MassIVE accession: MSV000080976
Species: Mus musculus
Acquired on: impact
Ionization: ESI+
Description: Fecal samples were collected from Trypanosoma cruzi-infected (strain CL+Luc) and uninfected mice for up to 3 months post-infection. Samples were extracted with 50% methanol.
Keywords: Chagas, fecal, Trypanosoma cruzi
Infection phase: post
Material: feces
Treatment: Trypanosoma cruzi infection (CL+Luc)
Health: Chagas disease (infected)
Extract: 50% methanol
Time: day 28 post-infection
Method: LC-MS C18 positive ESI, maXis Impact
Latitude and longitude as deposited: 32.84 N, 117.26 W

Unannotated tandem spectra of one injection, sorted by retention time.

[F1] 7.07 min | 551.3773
103.079 / 9; 115.967 / 4; 117.096 / 6; 131.075 / 41; 132.105 / 4; 137.134 / 5; 151.081 / 14; 175.143 / 4; 184.077 / 4; 327.179 / 4; 429.300 / 6; 461.231 / 4; 548.386 / 100; 549.340 / 12; 549.388 / 33

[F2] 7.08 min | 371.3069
81.075 / 30; 93.074 / 40; 95.090 / 53; 105.074 / 46; 107.090 / 54; 109.106 / 40; 115.080 / 27; 119.090 / 62; 121.105 / 84; 131.089 / 23; 133.105 / 79; 135.121 / 75; 145.105 / 39; 147.120 / 100; 149.137 / 79; 159.121 / 52; 161.137 / 84; 163.152 / 46; 173.136 / 40; 175.152 / 73; 177.132 / 28; 185.137 / 24; 187.152 / 58; 189.131 / 24; 189.167 / 33; 201.166 / 54; 203.144 / 25; 211.151 / 29; 215.183 / 78; 229.160 / 29; 235.170 / 32; 243.215 / 25; 261.189 / 42; 283.268 / 25; 321.262 / 42; 339.269 / 27

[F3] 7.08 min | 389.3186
93.074 / 12; 95.090 / 22; 105.074 / 13; 107.089 / 27; 109.104 / 29; 119.090 / 21; 121.105 / 28; 131.091 / 13; 133.104 / 42; 135.121 / 50; 145.105 / 12; 147.121 / 55; 149.100 / 13; 149.136 / 41; 159.122 / 22; 161.137 / 44; 163.152 / 26; 175.152 / 32; 177.132 / 16; 177.167 / 12; 187.153 / 20; 189.167 / 18; 201.166 / 24; 203.183 / 17; 211.151 / 16; 215.182 / 39; 229.163 / 12; 229.198 / 24; 235.174 / 13; 243.216 / 15; 261.187 / 25; 275.202 / 15; 321.259 / 17; 339.271 / 19; 371.297 / 100; 372.300 / 26

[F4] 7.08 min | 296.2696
79.060 / 3; 81.077 / 3; 95.092 / 5; 98.061 / 3; 110.064 / 30; 121.106 / 4; 124.081 / 5; 147.121 / 7; 163.118 / 3; 226.255 / 3; 250.256 / 15; 278.251 / 100; 279.253 / 18

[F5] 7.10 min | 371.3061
81.074 / 25; 93.074 / 36; 95.090 / 53; 105.075 / 43; 107.090 / 62; 109.106 / 50; 119.089 / 56; 121.105 / 72; 123.123 / 26; 133.105 / 69; 135.121 / 92; 141.096 / 23; 145.106 / 27; 147.120 / 94; 149.098 / 23; 149.136 / 65; 159.121 / 45; 161.136 / 100; 163.114 / 21; 163.153 / 48; 173.136 / 32; 175.151 / 66; 177.130 / 24; 185.136 / 20; 187.153 / 50; 189.167 / 22; 201.167 / 51; 211.152 / 22; 215.183 / 67; 225.170 / 20; 229.164 / 23; 235.173 / 22; 261.189 / 31; 275.205 / 26; 283.269 / 20; 289.217 / 20

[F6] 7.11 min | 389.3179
93.074 / 15; 95.091 / 26; 107.090 / 35; 109.106 / 33; 115.079 / 14; 119.090 / 25; 121.105 / 36; 133.104 / 42; 135.122 / 55; 145.106 / 16; 147.121 / 50; 149.100 / 14; 149.136 / 37; 159.122 / 26; 161.137 / 44; 163.151 / 21; 173.136 / 14; 175.152 / 24; 187.152 / 20; 189.167 / 17; 201.166 / 26; 211.153 / 23; 215.183 / 52; 225.047 / 27; 229.164 / 14; 229.200 / 23; 235.173 / 22; 243.215 / 13; 261.188 / 31; 275.202 / 17; 289.222 / 21; 321.262 / 22; 339.272 / 14; 351.165 / 14; 371.297 / 100; 372.300 / 32

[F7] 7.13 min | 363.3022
81.077 / 6; 83.091 / 5; 97.102 / 4; 123.049 / 100; 124.050 / 5; 137.062 / 8; 149.065 / 27; 163.079 / 30; 177.095 / 5; 191.113 / 4

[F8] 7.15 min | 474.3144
107.088 / 11; 131.075 / 30; 135.122 / 18; 149.099 / 27; 153.073 / 14; 159.117 / 13; 165.094 / 44; 170.119 / 12; 174.096 / 11; 201.101 / 16; 203.111 / 11; 353.199 / 12; 430.302 / 11; 438.288 / 100; 438.790 / 40

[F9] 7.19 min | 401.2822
123.084 / 4; 135.084 / 3; 135.122 / 6; 149.137 / 3; 151.079 / 100; 152.083 / 12; 177.095 / 8; 189.092 / 3; 191.111 / 36; 192.114 / 7; 203.111 / 4; 205.126 / 16; 206.130 / 3

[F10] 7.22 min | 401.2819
123.086 / 3; 135.122 / 4; 147.122 / 5; 149.137 / 3; 151.079 / 100; 152.084 / 7; 177.095 / 11; 189.094 / 4; 191.110 / 46; 192.116 / 6; 205.126 / 17

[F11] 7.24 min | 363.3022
95.091 / 5; 123.048 / 100; 124.052 / 7; 137.064 / 13; 149.064 / 23; 163.079 / 27; 177.097 / 4

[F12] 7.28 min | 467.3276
151.080 / 9; 173.063 / 5; 194.133 / 6; 317.248 / 100; 318.252 / 25; 319.253 / 5; 464.305 / 5; 465.300 / 10

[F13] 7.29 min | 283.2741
67.060 / 8; 69.075 / 40; 71.091 / 8; 79.060 / 28; 81.075 / 47; 83.054 / 12; 83.091 / 74; 85.107 / 14; 91.059 / 11; 93.074 / 67; 94.078 / 8; 95.090 / 73; 97.069 / 52; 97.106 / 66; 105.075 / 7; 107.090 / 87; 109.105 / 45; 111.085 / 26; 111.121 / 21; 121.105 / 89; 123.121 / 17; 125.100 / 29; 135.121 / 100; 136.124 / 9; 137.137 / 7; 139.116 / 40; 149.136 / 73; 150.140 / 10; 153.132 / 26; 163.151 / 34; 167.147 / 19; 177.168 / 22; 181.161 / 9; 191.182 / 13; 195.178 / 7; 247.246 / 22

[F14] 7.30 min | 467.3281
149.101 / 5; 151.080 / 6; 173.059 / 5; 194.131 / 5; 213.089 / 5; 317.249 / 100; 318.250 / 23; 319.259 / 4; 465.302 / 9

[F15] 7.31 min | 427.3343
135.122 / 5; 151.080 / 100; 152.083 / 11; 165.095 / 5; 177.095 / 5; 191.110 / 23; 205.126 / 10; 339.224 / 6; 357.234 / 4

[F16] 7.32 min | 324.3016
62.066 / 3; 67.060 / 6; 79.060 / 5; 81.075 / 16; 91.059 / 3; 93.074 / 6; 95.090 / 20; 105.074 / 3; 107.090 / 4; 109.106 / 12; 119.090 / 4; 121.106 / 3; 123.122 / 4; 133.105 / 6; 135.121 / 4; 147.121 / 3; 184.210 / 11; 186.225 / 100; 187.229 / 8; 306.281 / 18; 307.269 / 6

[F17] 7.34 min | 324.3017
62.066 / 5; 67.060 / 9; 79.059 / 7; 81.075 / 21; 83.090 / 4; 91.059 / 7; 93.074 / 9; 95.090 / 26; 105.074 / 5; 107.090 / 7; 109.106 / 14; 119.090 / 4; 121.105 / 5; 123.121 / 5; 133.106 / 7; 135.120 / 5; 137.136 / 4; 147.120 / 4; 161.137 / 4; 184.210 / 9; 186.225 / 100; 187.228 / 7; 306.282 / 21; 307.270 / 7

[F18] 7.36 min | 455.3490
109.105 / 7; 115.041 / 100; 119.092 / 6; 135.122 / 10; 147.119 / 6; 151.080 / 7; 161.136 / 9; 165.094 / 15; 199.139 / 6; 355.193 / 7; 363.285 / 18; 364.288 / 6; 453.265 / 13; 453.300 / 10

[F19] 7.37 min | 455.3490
95.091 / 13; 109.103 / 7; 115.041 / 100; 116.044 / 9; 149.102 / 9; 149.137 / 8; 355.191 / 14; 363.294 / 15; 453.295 / 7; 453.374 / 6

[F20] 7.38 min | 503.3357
131.074 / 26; 194.110 / 7; 201.098 / 7; 467.313 / 100; 467.813 / 70; 468.315 / 18; 487.337 / 6; 500.381 / 16; 501.313 / 9; 501.380 / 19

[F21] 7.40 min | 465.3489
89.065 / 9; 149.097 / 18; 151.078 / 9; 155.013 / 8; 165.094 / 18; 175.111 / 10; 189.131 / 19; 294.318 / 100; 312.329 / 25; 313.217 / 11; 314.218 / 10; 381.278 / 20; 463.291 / 12

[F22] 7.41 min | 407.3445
81.077 / 7; 93.076 / 8; 105.073 / 6; 109.106 / 6; 113.003 / 5; 119.090 / 7; 121.105 / 13; 123.048 / 49; 123.120 / 9; 134.110 / 6; 135.123 / 8; 147.123 / 13; 149.065 / 27; 149.101 / 100; 149.135 / 12; 150.103 / 13; 161.136 / 8; 163.079 / 17; 163.116 / 6; 163.153 / 5; 175.153 / 8; 177.167 / 6; 189.131 / 39; 203.148 / 11; 203.186 / 10; 387.288 / 7

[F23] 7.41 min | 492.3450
103.079 / 49; 131.075 / 100; 159.121 / 22; 165.093 / 42; 205.126 / 33; 327.177 / 27; 346.200 / 23; 403.238 / 34; 449.296 / 22; 489.315 / 27

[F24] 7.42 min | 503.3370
81.074 / 17; 117.097 / 14; 131.076 / 15; 175.136 / 14; 259.143 / 13; 467.310 / 100; 467.814 / 88; 500.380 / 68; 501.290 / 14; 501.356 / 58

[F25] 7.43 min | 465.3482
109.107 / 14; 121.107 / 13; 149.100 / 17; 161.132 / 18; 165.095 / 37; 166.098 / 15; 268.266 / 18; 294.315 / 100; 312.331 / 29; 317.251 / 17; 427.352 / 19; 463.301 / 20

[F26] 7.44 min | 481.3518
109.107 / 6; 123.122 / 5; 137.136 / 5; 141.019 / 6; 149.100 / 6; 149.139 / 5; 161.137 / 5; 165.095 / 100; 166.099 / 12; 175.090 / 6; 263.130 / 8; 310.130 / 5; 443.348 / 9; 479.312 / 12

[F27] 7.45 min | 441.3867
95.091 / 70; 107.090 / 32; 109.105 / 56; 111.085 / 30; 119.091 / 48; 121.105 / 60; 123.123 / 42; 133.105 / 43; 135.121 / 78; 145.106 / 24; 147.121 / 38; 149.098 / 25; 149.137 / 53; 151.078 / 20; 159.120 / 35; 161.136 / 58; 163.152 / 100; 165.095 / 40; 173.136 / 26; 175.152 / 55; 177.168 / 31; 187.153 / 20; 189.168 / 40; 191.182 / 24; 201.166 / 43; 203.183 / 77; 207.178 / 23; 215.183 / 56; 217.199 / 25; 219.178 / 30; 221.194 / 26; 229.199 / 64; 233.192 / 30; 247.209 / 35; 423.364 / 67; 424.366 / 20

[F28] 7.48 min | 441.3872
81.075 / 18; 93.075 / 24; 95.091 / 75; 105.073 / 19; 107.090 / 56; 109.106 / 54; 111.085 / 23; 119.090 / 38; 121.105 / 61; 123.121 / 37; 133.105 / 55; 135.121 / 71; 137.136 / 23; 139.116 / 20; 145.106 / 27; 147.120 / 53; 149.136 / 70; 159.121 / 36; 161.137 / 69; 163.152 / 100; 173.136 / 33; 175.151 / 60; 177.167 / 40; 187.152 / 31; 189.167 / 47; 191.182 / 22; 201.168 / 38; 203.183 / 81; 215.182 / 55; 217.198 / 26; 219.178 / 24; 221.193 / 24; 229.198 / 67; 233.193 / 26; 247.208 / 34; 423.365 / 43

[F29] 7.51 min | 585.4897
81.075 / 6; 95.090 / 10; 97.106 / 4; 107.090 / 4; 109.105 / 14; 121.106 / 5; 123.121 / 10; 131.074 / 6; 133.104 / 3; 135.121 / 9; 137.137 / 9; 139.116 / 4; 147.122 / 7; 149.135 / 6; 151.115 / 3; 151.152 / 3; 161.136 / 6; 165.131 / 6; 173.132 / 3; 175.151 / 3; 179.146 / 6; 217.198 / 8; 235.210 / 8; 243.215 / 7; 253.220 / 11; 261.225 / 29; 262.226 / 7; 279.235 / 100; 280.239 / 20; 281.240 / 3; 297.245 / 24; 298.249 / 7; 567.463 / 8; 568.463 / 5; 583.365 / 10; 583.858 / 6

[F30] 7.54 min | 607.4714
131.076 / 10; 135.086 / 4; 163.080 / 6; 163.113 / 4; 165.095 / 40; 167.101 / 4; 175.139 / 6; 177.132 / 20; 207.106 / 15; 263.169 / 14; 293.213 / 16; 306.081 / 6; 321.245 / 6; 337.238 / 100; 338.242 / 24; 569.353 / 4; 604.377 / 5; 605.378 / 12; 605.870 / 10

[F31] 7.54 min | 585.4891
93.076 / 6; 95.089 / 7; 103.043 / 5; 109.105 / 19; 121.105 / 11; 123.120 / 10; 131.074 / 12; 133.104 / 5; 135.120 / 15; 137.098 / 4; 137.137 / 10; 139.116 / 9; 145.106 / 6; 147.119 / 7; 153.132 / 5; 175.150 / 6; 177.131 / 23; 207.102 / 7; 209.156 / 4; 217.197 / 6; 223.171 / 6; 235.210 / 12; 243.218 / 9; 253.221 / 14; 261.224 / 25; 279.236 / 100; 280.239 / 22; 281.244 / 4; 297.245 / 28; 298.243 / 4; 315.255 / 5; 547.351 / 5; 547.839 / 4; 567.464 / 8; 583.358 / 18; 583.849 / 11

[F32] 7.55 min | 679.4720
117.095 / 54; 133.088 / 63; 157.112 / 27; 175.138 / 35; 177.115 / 23; 349.186 / 38; 369.186 / 31; 676.442 / 78; 677.452 / 100

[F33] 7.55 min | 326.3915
81.071 / 27; 149.139 / 28; 184.211 / 26; 186.225 / 100

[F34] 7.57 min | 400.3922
311.298 / 100; 312.300 / 22

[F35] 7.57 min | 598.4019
87.049 / 77; 95.088 / 32; 99.083 / 42; 108.090 / 77; 117.095 / 91; 123.047 / 35; 131.075 / 51; 137.113 / 29; 149.101 / 31; 157.125 / 48; 175.138 / 96; 227.148 / 38; 233.177 / 37; 291.217 / 30; 303.143 / 30; 319.242 / 34; 337.258 / 59; 389.260 / 29; 403.355 / 48; 462.268 / 100; 463.283 / 42; 464.282 / 28; 562.372 / 75; 563.377 / 28; 569.381 / 68; 569.885 / 36; 570.379 / 30; 595.292 / 87; 596.299 / 59

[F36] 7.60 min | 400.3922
311.297 / 100; 312.300 / 17; 313.304 / 3

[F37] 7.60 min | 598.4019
87.047 / 18; 99.084 / 13; 103.043 / 21; 108.090 / 19; 115.079 / 12; 117.096 / 34; 126.029 / 11; 157.128 / 18; 175.137 / 19; 209.094 / 12; 233.179 / 21; 303.145 / 20; 311.218 / 20; 331.213 / 14; 337.255 / 37; 361.184 / 20; 403.362 / 14; 419.230 / 28; 462.267 / 56; 463.263 / 21; 477.270 / 16; 535.311 / 13; 569.381 / 26; 570.370 / 11; 593.345 / 14; 595.369 / 14; 595.457 / 100; 596.457 / 25

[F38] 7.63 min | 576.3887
87.047 / 38; 103.045 / 84; 108.089 / 62; 117.095 / 100; 118.095 / 30; 145.089 / 37; 151.112 / 29; 157.126 / 44; 175.138 / 54; 217.196 / 56; 235.212 / 44; 276.072 / 53; 375.202 / 49; 433.251 / 32; 434.246 / 43; 505.339 / 29; 540.359 / 40; 547.363 / 64; 547.867 / 62

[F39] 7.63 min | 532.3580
131.075 / 19; 201.100 / 6; 447.295 / 6; 496.331 / 100; 496.780 / 6; 496.835 / 51; 497.333 / 14; 497.838 / 6

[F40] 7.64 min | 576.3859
87.049 / 42; 97.103 / 39; 99.084 / 35; 103.044 / 30; 117.095 / 100; 147.122 / 46; 157.126 / 38; 175.140 / 65; 253.221 / 43; 276.065 / 59; 389.254 / 39; 447.301 / 30; 547.368 / 43; 547.867 / 68; 574.352 / 34; 574.408 / 43
